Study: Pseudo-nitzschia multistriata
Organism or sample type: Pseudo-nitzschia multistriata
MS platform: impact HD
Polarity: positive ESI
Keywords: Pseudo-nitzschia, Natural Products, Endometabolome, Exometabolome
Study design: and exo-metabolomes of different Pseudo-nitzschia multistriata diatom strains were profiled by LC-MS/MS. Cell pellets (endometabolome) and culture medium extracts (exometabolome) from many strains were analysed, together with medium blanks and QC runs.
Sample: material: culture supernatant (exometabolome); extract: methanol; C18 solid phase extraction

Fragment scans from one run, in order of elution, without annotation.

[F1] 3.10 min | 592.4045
• 89.016 | 47
• 117.016 | 75
• 133.028 | 45
• 133.050 | 100
• 161.065 | 77
• 175.082 | 100
• 177.084 | 42
• 219.114 | 60
• 245.134 | 48
• 289.162 | 38

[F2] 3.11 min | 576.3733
• 89.016 | 49
• 133.050 | 90
• 147.047 | 93
• 177.063 | 37
• 177.083 | 36
• 191.080 | 67
• 233.131 | 100
• 243.117 | 43
• 277.162 | 85
• 287.147 | 35

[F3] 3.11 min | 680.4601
• 89.015 | 35
• 121.027 | 20
• 133.030 | 20
• 133.051 | 100
• 147.047 | 19
• 161.065 | 44
• 175.083 | 46
• 177.085 | 20
• 219.115 | 23
• 245.134 | 20

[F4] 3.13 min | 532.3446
• 89.016 | 58
• 133.050 | 82
• 147.048 | 77
• 191.082 | 78
• 209.129 | 85
• 215.120 | 54
• 228.246 | 64
• 233.130 | 89
• 243.118 | 71
• 277.161 | 100

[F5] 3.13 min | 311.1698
• 111.004 | 10
• 135.045 | 4
• 153.022 | 25
• 181.022 | 5
• 181.094 | 7
• 191.080 | 16
• 209.092 | 100
• 210.097 | 13
• 237.090 | 14
• 268.245 | 13

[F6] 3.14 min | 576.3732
• 89.015 | 17
• 98.942 | 18
• 133.050 | 19
• 147.047 | 19
• 174.961 | 17
• 228.245 | 20
• 240.211 | 100
• 241.213 | 18
• 242.263 | 16
• 249.166 | 23

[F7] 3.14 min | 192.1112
• 91.011 | 54
• 109.025 | 23
• 115.014 | 8
• 119.012 | 100
• 120.016 | 16
• 154.033 | 5
• 155.029 | 5
• 163.082 | 7
• 177.097 | 6
• 178.106 | 6

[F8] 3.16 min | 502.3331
• 89.016 | 38
• 133.050 | 56
• 161.065 | 46
• 173.067 | 45
• 191.080 | 72
• 205.097 | 61
• 235.111 | 55
• 247.149 | 44
• 291.179 | 100
• 485.307 | 31

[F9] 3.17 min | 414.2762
• 135.045 | 25
• 149.063 | 20
• 161.065 | 45
• 173.067 | 40
• 191.080 | 100
• 205.098 | 31
• 235.111 | 45
• 247.148 | 22
• 291.179 | 35
• 311.169 | 33

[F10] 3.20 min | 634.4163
• 89.016 | 58
• 133.050 | 100
• 173.066 | 34
• 177.083 | 46
• 191.080 | 32
• 205.096 | 34
• 235.112 | 47
• 247.149 | 63
• 291.178 | 87
• 634.413 | 38

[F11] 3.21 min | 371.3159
• 211.181 | 3
• 268.245 | 100
• 269.248 | 18
• 308.280 | 49
• 309.283 | 14
• 352.309 | 7

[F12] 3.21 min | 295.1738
• 100.982 | 46
• 133.065 | 89
• 137.025 | 64
• 139.078 | 39
• 147.083 | 52
• 165.024 | 58
• 175.083 | 100
• 179.078 | 38
• 193.096 | 77
• 221.096 | 88

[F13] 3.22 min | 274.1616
• 136.041 | 41
• 145.069 | 12
• 164.040 | 67
• 173.066 | 15
• 175.071 | 14
• 190.096 | 11
• 203.068 | 72
• 218.094 | 100
• 219.098 | 11
• 220.110 | 34

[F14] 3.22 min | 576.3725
• 117.017 | 100
• 133.029 | 39
• 133.051 | 35
• 146.961 | 20
• 157.092 | 33
• 161.064 | 32
• 175.082 | 51
• 205.096 | 21
• 219.113 | 29
• 576.373 | 23

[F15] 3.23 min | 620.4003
• 117.017 | 18
• 393.962 | 20
• 413.969 | 12
• 415.965 | 15
• 455.982 | 15
• 475.988 | 22
• 477.985 | 33
• 540.003 | 100
• 541.007 | 11
• 558.015 | 31

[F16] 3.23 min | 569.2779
• 276.179 | 4
• 320.281 | 21
• 321.283 | 4
• 338.293 | 100
• 339.296 | 25
• 466.211 | 5
• 509.248 | 5
• 566.300 | 4
• 567.315 | 5
• 569.274 | 57

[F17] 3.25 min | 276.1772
• 136.042 | 56
• 164.040 | 100
• 165.045 | 8
• 203.066 | 32
• 217.135 | 15
• 218.094 | 21
• 219.098 | 7
• 220.109 | 40
• 230.074 | 35
• 276.178 | 10

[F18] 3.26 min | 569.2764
• 161.064 | 7
• 183.148 | 9
• 320.281 | 16
• 322.295 | 8
• 338.293 | 24
• 509.253 | 9
• 531.352 | 9
• 566.299 | 11
• 567.307 | 20
• 569.276 | 100

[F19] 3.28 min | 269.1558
• 107.045 | 38
• 109.061 | 83
• 111.041 | 37
• 135.045 | 50
• 137.061 | 35
• 139.041 | 52
• 149.100 | 78
• 151.115 | 66
• 167.113 | 65
• 195.112 | 100

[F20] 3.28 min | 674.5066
• 117.053 | 100
• 161.066 | 27
• 175.104 | 67
• 233.153 | 33
• 245.130 | 18
• 276.178 | 31
• 289.162 | 21
• 346.120 | 55
• 348.120 | 38
• 349.187 | 30

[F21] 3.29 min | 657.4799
• 89.016 | 28
• 133.050 | 57
• 177.083 | 25
• 212.095 | 39
• 227.120 | 100
• 228.125 | 17
• 253.138 | 34
• 271.151 | 46
• 273.167 | 11
• 315.182 | 14

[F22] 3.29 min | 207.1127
• 119.049 | 13
• 123.043 | 11
• 135.046 | 12
• 149.063 | 18
• 151.042 | 14
• 165.097 | 12
• 177.063 | 16
• 179.077 | 11
• 191.078 | 16
• 207.113 | 100

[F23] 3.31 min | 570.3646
• 89.016 | 66
• 133.050 | 99
• 161.063 | 34
• 177.082 | 37
• 212.095 | 68
• 227.120 | 100
• 253.139 | 33
• 268.247 | 30
• 271.150 | 40
• 320.280 | 39

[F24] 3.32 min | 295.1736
• 119.047 | 68
• 121.063 | 40
• 133.066 | 100
• 135.082 | 42
• 147.084 | 99
• 164.988 | 39
• 193.095 | 47
• 209.092 | 41
• 229.078 | 81
• 279.132 | 64

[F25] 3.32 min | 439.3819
• 83.040 | 3
• 89.016 | 4
• 133.050 | 7
• 135.043 | 3
• 306.265 | 11
• 322.297 | 100
• 323.300 | 23
• 324.303 | 5
• 338.290 | 3
• 437.224 | 3

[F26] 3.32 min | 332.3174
• 91.011 | 100
• 92.015 | 10
• 95.043 | 5
• 105.030 | 6
• 109.061 | 5
• 119.046 | 5
• 240.247 | 100
• 241.250 | 24
• 330.301 | 17
• 332.318 | 64

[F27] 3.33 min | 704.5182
• 89.016 | 53
• 133.050 | 100
• 134.054 | 7
• 177.083 | 41
• 195.097 | 7
• 221.115 | 9
• 239.127 | 9
• 283.158 | 10
• 327.188 | 9
• 704.519 | 8

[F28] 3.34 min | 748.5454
• 89.016 | 47
• 131.035 | 16
• 133.050 | 100
• 177.084 | 42
• 221.116 | 9
• 239.128 | 10
• 268.245 | 12
• 283.157 | 9
• 296.279 | 16
• 748.544 | 11

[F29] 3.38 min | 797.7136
• 133.051 | 25
• 161.064 | 9
• 177.084 | 8
• 268.244 | 24
• 275.182 | 10
• 296.278 | 100
• 297.284 | 23
• 399.349 | 24
• 441.130 | 9
• 795.454 | 48

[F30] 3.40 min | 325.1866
• 104.993 | 21
• 152.029 | 12
• 153.023 | 24
• 186.194 | 24
• 191.078 | 20
• 209.092 | 100
• 210.096 | 18
• 237.091 | 16
• 263.145 | 49
• 323.299 | 43

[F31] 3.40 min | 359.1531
• 91.010 | 4
• 104.993 | 24
• 105.029 | 12
• 119.047 | 29
• 120.990 | 5
• 129.033 | 5
• 202.053 | 4
• 232.064 | 5
• 245.074 | 7
• 357.250 | 100

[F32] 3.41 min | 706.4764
• 89.016 | 53
• 133.029 | 32
• 133.050 | 100
• 161.065 | 21
• 175.082 | 79
• 177.084 | 40
• 201.102 | 26
• 219.114 | 57
• 231.152 | 23
• 706.477 | 26

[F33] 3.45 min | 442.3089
• 89.016 | 33
• 133.029 | 74
• 133.050 | 34
• 147.047 | 42
• 161.065 | 27
• 175.083 | 100
• 219.114 | 39
• 231.152 | 15
• 308.279 | 36
• 369.217 | 15

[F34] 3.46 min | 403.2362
• 142.025 | 7
• 155.037 | 7
• 171.033 | 6
• 296.279 | 9
• 297.280 | 45
• 298.286 | 9
• 345.154 | 7
• 346.163 | 11
• 401.279 | 47
• 403.236 | 100

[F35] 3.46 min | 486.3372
• 89.015 | 60
• 133.051 | 100
• 135.046 | 24
• 147.047 | 34
• 161.066 | 45
• 175.081 | 66
• 177.083 | 41
• 219.115 | 38
• 231.151 | 26
• 447.266 | 27

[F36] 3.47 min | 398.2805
• 133.031 | 2
• 133.051 | 2
• 296.278 | 100
• 297.281 | 18

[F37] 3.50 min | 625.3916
• 117.016 | 4
• 477.982 | 3
• 540.002 | 6
• 558.011 | 2
• 622.029 | 44
• 623.033 | 13
• 623.377 | 100
• 625.392 | 92

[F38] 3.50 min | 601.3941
• 89.016 | 11
• 117.016 | 100
• 118.020 | 5
• 133.050 | 13
• 161.050 | 14
• 175.083 | 4
• 177.084 | 6
• 231.152 | 5
• 296.278 | 11
• 306.264 | 8

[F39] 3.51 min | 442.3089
• 89.016 | 42
• 121.027 | 32
• 133.029 | 43
• 133.050 | 43
• 147.047 | 42
• 161.065 | 52
• 175.083 | 100
• 219.114 | 25
• 231.152 | 80
• 275.183 | 28

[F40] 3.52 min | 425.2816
• 117.016 | 8
• 133.029 | 11
• 147.048 | 8
• 148.989 | 6
• 161.066 | 9
• 175.083 | 15
• 231.152 | 11
• 310.294 | 12
• 322.296 | 100
• 323.300 | 28

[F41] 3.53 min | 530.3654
• 89.016 | 62
• 133.050 | 96
• 147.047 | 52
• 161.065 | 42
• 175.082 | 87
• 177.083 | 35
• 231.152 | 100
• 233.168 | 53
• 275.183 | 52
• 277.198 | 47

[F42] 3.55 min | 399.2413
• 135.081 | 4
• 147.082 | 4
• 175.082 | 7
• 200.117 | 4
• 201.125 | 3
• 231.151 | 5
• 251.177 | 3
• 296.279 | 100
• 297.282 | 18
• 397.244 | 4

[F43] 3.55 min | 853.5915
• 89.016 | 6
• 133.051 | 13
• 289.164 | 6
• 324.312 | 54
• 325.316 | 11
• 427.382 | 14
• 850.426 | 7
• 851.420 | 9
• 851.519 | 14
• 853.591 | 100

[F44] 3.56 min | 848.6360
• 89.016 | 27
• 117.053 | 22
• 133.050 | 50
• 177.083 | 29
• 231.151 | 30
• 275.183 | 34
• 322.298 | 21
• 324.311 | 100
• 325.315 | 27
• 427.380 | 27

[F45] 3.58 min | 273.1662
• 157.069 | 21
• 185.068 | 11
• 197.106 | 11
• 212.132 | 19
• 225.104 | 37
• 227.157 | 11
• 240.129 | 39
• 255.154 | 100
• 256.158 | 18
• 273.167 | 14

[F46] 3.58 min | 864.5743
• 89.015 | 35
• 133.050 | 100
• 175.082 | 38
• 177.083 | 45
• 229.122 | 36
• 231.151 | 35
• 275.184 | 46
• 861.506 | 57
• 862.515 | 42
• 864.573 | 30

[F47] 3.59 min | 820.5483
• 89.015 | 36
• 133.051 | 100
• 161.065 | 36
• 175.082 | 48
• 177.083 | 51
• 229.121 | 39
• 231.152 | 39
• 275.183 | 48
• 817.475 | 66
• 818.487 | 37

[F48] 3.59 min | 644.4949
• 89.016 | 70
• 117.016 | 63
• 133.029 | 25
• 133.051 | 100
• 175.083 | 79
• 177.084 | 23
• 229.122 | 46
• 231.152 | 49
• 268.244 | 29
• 275.183 | 63

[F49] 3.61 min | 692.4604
• 117.016 | 100
• 121.027 | 10
• 133.050 | 9
• 147.047 | 7
• 161.050 | 19
• 165.060 | 11
• 233.168 | 32
• 277.198 | 43
• 278.202 | 9
• 692.461 | 44

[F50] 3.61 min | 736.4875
• 117.016 | 100
• 133.050 | 36
• 161.050 | 20
• 165.061 | 16
• 233.167 | 34
• 268.245 | 53
• 275.182 | 21
• 277.199 | 37
• 733.449 | 19
• 736.486 | 49

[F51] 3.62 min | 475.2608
• 154.998 | 2
• 184.044 | 2
• 214.057 | 2
• 305.144 | 2
• 418.188 | 3
• 472.324 | 2
• 473.339 | 100
• 475.261 | 28

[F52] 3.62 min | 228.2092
• 71.997 | 3
• 102.051 | 5
• 109.022 | 3
• 116.068 | 11
• 124.076 | 3
• 159.087 | 3
• 228.209 | 100

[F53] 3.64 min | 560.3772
• 117.016 | 100
• 121.027 | 13
• 147.047 | 11
• 161.050 | 16
• 165.061 | 16
• 233.168 | 39
• 234.171 | 7
• 277.199 | 39
• 278.202 | 8
• 560.378 | 17

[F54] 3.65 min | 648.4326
• 89.017 | 65
• 117.016 | 93
• 133.051 | 100
• 147.049 | 52
• 175.082 | 33
• 177.084 | 47
• 231.151 | 53
• 275.181 | 49
• 296.279 | 68
• 645.412 | 40

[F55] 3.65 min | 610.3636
• 89.015 | 11
• 131.033 | 11
• 133.051 | 20
• 175.082 | 15
• 215.104 | 15
• 268.244 | 13
• 607.378 | 40
• 607.433 | 27
• 608.386 | 17
• 610.363 | 100

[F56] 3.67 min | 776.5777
• 89.016 | 62
• 117.053 | 11
• 133.050 | 100
• 169.165 | 15
• 177.084 | 47
• 213.196 | 12
• 221.115 | 11
• 257.227 | 14
• 759.550 | 12
• 776.578 | 31

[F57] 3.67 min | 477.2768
• 140.010 | 1
• 155.000 | 2
• 170.025 | 1
• 184.043 | 2
• 214.057 | 1
• 227.067 | 1
• 365.146 | 2
• 474.342 | 1
• 475.261 | 12
• 477.277 | 100

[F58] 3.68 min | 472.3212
• 117.016 | 100
• 118.020 | 9
• 121.027 | 21
• 135.045 | 11
• 147.047 | 12
• 161.063 | 13
• 165.060 | 15
• 175.082 | 8
• 233.167 | 32
• 277.198 | 15

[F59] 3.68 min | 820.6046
• 89.015 | 30
• 133.050 | 100
• 177.084 | 40
• 245.134 | 28
• 249.131 | 14
• 335.172 | 15
• 787.386 | 14
• 817.464 | 18
• 817.524 | 17
• 818.442 | 14

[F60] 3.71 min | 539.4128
• 71.037 | 11
• 85.056 | 21
• 89.016 | 100
• 107.029 | 8
• 117.053 | 11
• 133.050 | 77
• 169.163 | 8
• 177.084 | 25
• 240.211 | 46
• 268.246 | 44

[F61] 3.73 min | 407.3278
• 71.037 | 11
• 85.057 | 16
• 89.016 | 100
• 90.018 | 6
• 133.050 | 57
• 134.055 | 4
• 151.065 | 4
• 177.082 | 9
• 195.097 | 3
• 239.129 | 4

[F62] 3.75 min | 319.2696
• 71.037 | 22
• 81.023 | 5
• 85.058 | 22
• 89.016 | 100
• 93.025 | 6
• 107.031 | 7
• 121.063 | 5
• 133.050 | 10
• 151.064 | 25
• 161.062 | 5

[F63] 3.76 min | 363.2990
• 71.037 | 11
• 83.039 | 7
• 85.056 | 16
• 89.016 | 50
• 104.928 | 17
• 122.942 | 18
• 133.050 | 13
• 153.037 | 7
• 251.027 | 66
• 361.232 | 100

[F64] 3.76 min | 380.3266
• 71.038 | 9
• 85.056 | 17
• 89.015 | 100
• 133.051 | 38
• 151.065 | 15
• 169.166 | 5
• 177.083 | 6
• 195.097 | 29
• 251.024 | 16
• 363.301 | 5

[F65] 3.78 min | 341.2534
• 81.024 | 2
• 83.040 | 1
• 95.042 | 2
• 107.044 | 1
• 133.067 | 2
• 240.211 | 2
• 267.210 | 2
• 282.259 | 1
• 296.279 | 3
• 341.253 | 100

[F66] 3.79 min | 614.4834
• 89.016 | 49
• 133.050 | 100
• 177.083 | 40
• 215.102 | 12
• 415.246 | 31
• 553.277 | 11
• 581.273 | 12
• 582.278 | 10
• 611.353 | 21
• 612.352 | 10

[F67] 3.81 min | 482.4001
• 89.016 | 79
• 107.030 | 5
• 133.050 | 100
• 134.053 | 7
• 177.084 | 32
• 239.127 | 11
• 283.158 | 44
• 378.367 | 7
• 434.357 | 11
• 480.365 | 5

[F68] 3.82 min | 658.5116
• 89.017 | 67
• 117.017 | 35
• 133.050 | 100
• 175.081 | 47
• 177.085 | 59
• 219.112 | 34
• 291.180 | 37
• 631.192 | 51
• 633.190 | 46
• 655.390 | 41

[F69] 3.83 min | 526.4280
• 85.056 | 9
• 89.016 | 61
• 133.050 | 82
• 177.084 | 30
• 183.183 | 8
• 226.194 | 40
• 254.228 | 100
• 255.229 | 17
• 327.188 | 18
• 509.403 | 9

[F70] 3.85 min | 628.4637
• 117.016 | 38
• 451.205 | 22
• 466.230 | 29
• 521.251 | 29
• 538.254 | 84
• 539.257 | 54
• 565.243 | 64
• 566.246 | 56
• 625.266 | 98
• 626.270 | 100

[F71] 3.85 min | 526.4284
• 89.016 | 23
• 117.017 | 14
• 133.050 | 16
• 226.195 | 37
• 254.228 | 100
• 255.232 | 20
• 283.248 | 8
• 297.273 | 8
• 315.286 | 7
• 333.177 | 8

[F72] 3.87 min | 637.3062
• 147.084 | 8
• 337.010 | 36
• 393.077 | 41
• 394.079 | 8
• 469.112 | 9
• 525.177 | 42
• 526.181 | 11
• 581.242 | 100
• 582.246 | 32
• 637.307 | 23

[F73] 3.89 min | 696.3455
• 268.245 | 49
• 296.277 | 20
• 337.009 | 15
• 393.075 | 21
• 525.179 | 36
• 581.243 | 100
• 582.246 | 37
• 637.308 | 66
• 659.290 | 42
• 693.479 | 29

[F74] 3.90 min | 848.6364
• 86.999 | 12
• 89.015 | 55
• 117.053 | 10
• 133.050 | 100
• 134.054 | 9
• 177.083 | 52
• 275.182 | 9
• 285.261 | 12
• 831.610 | 9
• 848.637 | 30

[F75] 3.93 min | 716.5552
• 85.056 | 11
• 89.016 | 54
• 117.052 | 8
• 133.050 | 100
• 177.084 | 44
• 197.200 | 9
• 221.116 | 10
• 285.263 | 10
• 699.528 | 9
• 716.554 | 12

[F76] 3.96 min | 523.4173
• 71.037 | 11
• 85.057 | 28
• 88.068 | 12
• 89.016 | 100
• 90.018 | 7
• 99.076 | 6
• 132.066 | 14
• 133.051 | 83
• 141.129 | 8
• 177.084 | 25

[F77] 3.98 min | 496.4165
• 71.037 | 10
• 85.056 | 22
• 89.016 | 99
• 133.050 | 100
• 134.055 | 7
• 177.083 | 40
• 197.201 | 10
• 239.127 | 9
• 283.158 | 24
• 479.391 | 11

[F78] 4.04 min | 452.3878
• 85.057 | 25
• 89.015 | 92
• 133.050 | 100
• 134.053 | 8
• 151.063 | 14
• 177.083 | 39
• 195.099 | 8
• 239.126 | 23
• 283.246 | 15
• 435.358 | 11

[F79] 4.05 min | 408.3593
• 83.040 | 8
• 85.057 | 21
• 89.016 | 100
• 117.053 | 14
• 133.050 | 80
• 134.054 | 7
• 151.064 | 24
• 177.083 | 12
• 195.096 | 32
• 391.335 | 12

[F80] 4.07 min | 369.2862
• 268.245 | 5
• 269.246 | 1
• 369.288 | 100

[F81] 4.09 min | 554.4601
• 89.015 | 32
• 104.993 | 12
• 133.050 | 56
• 177.026 | 27
• 177.084 | 23
• 254.227 | 100
• 255.231 | 18
• 282.262 | 21
• 283.248 | 16
• 327.188 | 12

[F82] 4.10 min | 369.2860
• 93.027 | 1
• 95.043 | 2
• 111.003 | 1
• 122.070 | 1
• 228.248 | 4
• 268.247 | 7
• 310.295 | 9
• 311.301 | 2
• 338.292 | 1
• 369.286 | 100

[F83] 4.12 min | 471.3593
• 95.043 | 1
• 133.051 | 1
• 179.042 | 1
• 243.136 | 3
• 442.324 | 1
• 443.333 | 1
• 468.333 | 3
• 469.309 | 5
• 469.341 | 5
• 471.360 | 100

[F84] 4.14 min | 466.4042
• 89.015 | 21
• 102.999 | 21
• 104.994 | 69
• 133.049 | 38
• 149.026 | 100
• 149.063 | 23
• 177.026 | 43
• 463.301 | 24
• 463.341 | 30
• 464.297 | 29

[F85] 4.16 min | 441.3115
• 95.043 | 3
• 109.060 | 3
• 151.114 | 2
• 167.114 | 2
• 179.083 | 2
• 295.207 | 2
• 394.300 | 3
• 395.286 | 4
• 439.338 | 3
• 441.314 | 100

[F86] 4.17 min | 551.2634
• 215.104 | 35
• 254.227 | 100
• 255.228 | 13
• 282.261 | 22
• 283.247 | 12
• 297.274 | 8
• 507.272 | 6
• 536.503 | 8
• 549.374 | 22
• 551.264 | 96

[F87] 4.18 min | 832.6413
• 89.016 | 58
• 133.050 | 100
• 177.083 | 47
• 313.295 | 17
• 389.119 | 19
• 749.544 | 35
• 799.421 | 20
• 829.557 | 20
• 830.550 | 20
• 832.640 | 34

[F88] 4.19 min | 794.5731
• 89.016 | 2
• 133.051 | 3
• 177.082 | 1
• 281.231 | 17
• 282.231 | 2
• 755.394 | 2
• 757.393 | 1
• 791.543 | 5
• 792.539 | 3
• 794.573 | 100

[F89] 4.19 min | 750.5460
• 749.543 | 100
• 750.546 | 41

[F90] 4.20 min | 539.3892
• 89.015 | 4
• 129.019 | 3
• 133.052 | 5
• 161.028 | 4
• 173.054 | 5
• 174.054 | 3
• 536.269 | 7
• 537.262 | 8
• 537.374 | 23
• 539.390 | 100

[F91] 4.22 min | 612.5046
• 85.056 | 11
• 89.016 | 60
• 133.050 | 100
• 177.083 | 49
• 313.296 | 12
• 371.217 | 15
• 595.478 | 24
• 596.482 | 9
• 609.298 | 23
• 612.504 | 9

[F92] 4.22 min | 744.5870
• 89.016 | 79
• 133.050 | 100
• 177.085 | 21
• 233.093 | 17
• 268.243 | 42
• 313.297 | 16
• 661.488 | 30
• 711.363 | 26
• 741.497 | 25
• 742.500 | 31

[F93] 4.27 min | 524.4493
• 85.057 | 15
• 89.016 | 78
• 133.050 | 100
• 177.083 | 38
• 229.121 | 16
• 230.122 | 14
• 283.157 | 26
• 313.294 | 10
• 521.337 | 23
• 522.342 | 10

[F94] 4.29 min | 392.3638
• 71.037 | 11
• 85.056 | 32
• 89.016 | 100
• 97.060 | 6
• 107.030 | 16
• 133.050 | 38
• 148.993 | 6
• 151.064 | 54
• 292.286 | 15
• 310.294 | 12

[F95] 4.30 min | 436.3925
• 71.037 | 7
• 85.056 | 27
• 89.016 | 100
• 111.078 | 5
• 133.051 | 70
• 134.052 | 8
• 151.065 | 21
• 177.082 | 13
• 195.095 | 51
• 419.363 | 11

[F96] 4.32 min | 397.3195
• 292.282 | 2
• 293.289 | 1
• 296.279 | 2
• 310.295 | 1
• 311.300 | 1
• 357.137 | 1
• 395.288 | 1
• 397.320 | 100

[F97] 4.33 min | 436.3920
• 85.054 | 7
• 89.015 | 100
• 113.095 | 6
• 133.051 | 72
• 134.054 | 9
• 151.064 | 22
• 195.097 | 40
• 327.202 | 8
• 433.283 | 15
• 434.285 | 28

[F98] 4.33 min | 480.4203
• 89.015 | 55
• 97.058 | 19
• 125.056 | 24
• 133.050 | 46
• 191.080 | 31
• 229.120 | 100
• 230.124 | 78
• 239.125 | 21
• 311.281 | 21
• 477.349 | 19

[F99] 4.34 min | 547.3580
• 140.011 | 1
• 154.028 | 1
• 184.042 | 1
• 257.081 | 1
• 327.167 | 1
• 395.301 | 2
• 543.420 | 1
• 544.425 | 11
• 545.401 | 5
• 547.358 | 100

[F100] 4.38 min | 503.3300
• 201.087 | 3
• 499.392 | 3
• 500.396 | 100
• 501.397 | 34
• 503.331 | 29

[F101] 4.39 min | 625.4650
• 133.050 | 6
• 215.104 | 18
• 321.192 | 6
• 477.986 | 5
• 540.002 | 12
• 622.029 | 58
• 622.438 | 100
• 623.032 | 17
• 623.446 | 55
• 625.463 | 46

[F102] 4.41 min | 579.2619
• 285.190 | 32
• 461.227 | 17
• 503.238 | 37
• 535.268 | 29
• 536.271 | 15
• 547.268 | 100
• 548.272 | 32
• 576.394 | 14
• 577.247 | 16
• 577.405 | 50

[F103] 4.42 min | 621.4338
• 215.104 | 100
• 216.107 | 10
• 322.297 | 5
• 477.985 | 8
• 540.003 | 19
• 558.014 | 7
• 561.285 | 9
• 618.456 | 6
• 619.418 | 17
• 621.434 | 44

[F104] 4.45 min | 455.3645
• 149.026 | 2
• 240.212 | 12
• 241.215 | 2
• 253.246 | 1
• 254.228 | 7
• 255.231 | 2
• 271.254 | 4
• 341.217 | 2
• 453.350 | 6
• 455.365 | 100

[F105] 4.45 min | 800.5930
• 133.050 | 10
• 177.081 | 6
• 245.133 | 15
• 255.211 | 9
• 283.246 | 100
• 284.249 | 21
• 289.161 | 11
• 797.531 | 7
• 798.542 | 6
• 800.594 | 10

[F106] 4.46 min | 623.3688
• 199.044 | 6
• 285.089 | 8
• 286.094 | 2
• 393.961 | 2
• 475.986 | 2
• 477.984 | 4
• 540.003 | 8
• 558.015 | 2
• 621.431 | 5
• 623.368 | 100

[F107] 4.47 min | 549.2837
• 321.110 | 19
• 377.177 | 42
• 378.181 | 8
• 433.244 | 15
• 511.290 | 7
• 521.288 | 10
• 546.386 | 8
• 547.268 | 7
• 547.392 | 10
• 549.284 | 100

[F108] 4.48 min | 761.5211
• 133.050 | 5
• 271.171 | 5
• 293.195 | 6
• 321.192 | 15
• 413.315 | 13
• 669.418 | 4
• 758.453 | 5
• 758.551 | 6
• 759.507 | 12
• 761.521 | 100

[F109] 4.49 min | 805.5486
• 89.016 | 1
• 133.050 | 1
• 161.065 | 1
• 245.131 | 1
• 283.245 | 1
• 284.250 | 1
• 289.163 | 1
• 466.249 | 1
• 803.531 | 1
• 805.548 | 100

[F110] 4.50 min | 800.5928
• 89.016 | 22
• 133.050 | 45
• 161.065 | 43
• 177.084 | 21
• 245.133 | 67
• 283.246 | 100
• 284.250 | 19
• 289.162 | 58
• 509.307 | 19
• 527.318 | 34

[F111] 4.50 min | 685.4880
• 149.027 | 4
• 193.060 | 4
• 219.115 | 3
• 268.246 | 8
• 269.230 | 5
• 296.279 | 38
• 297.280 | 8
• 682.494 | 4
• 683.506 | 16
• 685.488 | 100

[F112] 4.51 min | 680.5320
• 171.108 | 13
• 229.121 | 17
• 268.246 | 8
• 269.229 | 9
• 271.171 | 33
• 296.278 | 47
• 677.461 | 100
• 677.572 | 16
• 678.466 | 59
• 678.573 | 8

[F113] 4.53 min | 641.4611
• 149.027 | 3
• 229.121 | 3
• 230.125 | 2
• 268.245 | 3
• 283.245 | 3
• 296.278 | 11
• 297.282 | 2
• 638.473 | 3
• 639.481 | 13
• 641.461 | 100

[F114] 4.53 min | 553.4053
• 85.057 | 6
• 117.053 | 3
• 133.029 | 5
• 217.097 | 6
• 550.286 | 11
• 550.624 | 5
• 551.292 | 6
• 551.395 | 8
• 551.419 | 9
• 553.406 | 100

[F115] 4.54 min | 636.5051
• 215.105 | 3
• 227.140 | 2
• 229.121 | 53
• 230.123 | 7
• 268.245 | 2
• 296.279 | 11
• 577.369 | 9
• 578.372 | 4
• 633.436 | 100
• 634.439 | 58

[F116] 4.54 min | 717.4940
• 133.051 | 7
• 221.093 | 6
• 293.196 | 5
• 305.120 | 5
• 621.418 | 7
• 714.429 | 21
• 714.517 | 9
• 715.380 | 5
• 715.486 | 30
• 717.494 | 100

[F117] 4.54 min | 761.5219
• 133.050 | 4
• 175.080 | 2
• 177.065 | 2
• 255.215 | 3
• 269.228 | 6
• 270.232 | 4
• 275.179 | 2
• 758.544 | 6
• 759.506 | 26
• 761.521 | 100

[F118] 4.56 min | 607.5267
• 284.249 | 1
• 494.148 | 11
• 495.150 | 3
• 496.152 | 3
• 522.144 | 2
• 581.161 | 1
• 582.203 | 4
• 583.209 | 1
• 605.402 | 8
• 607.527 | 100
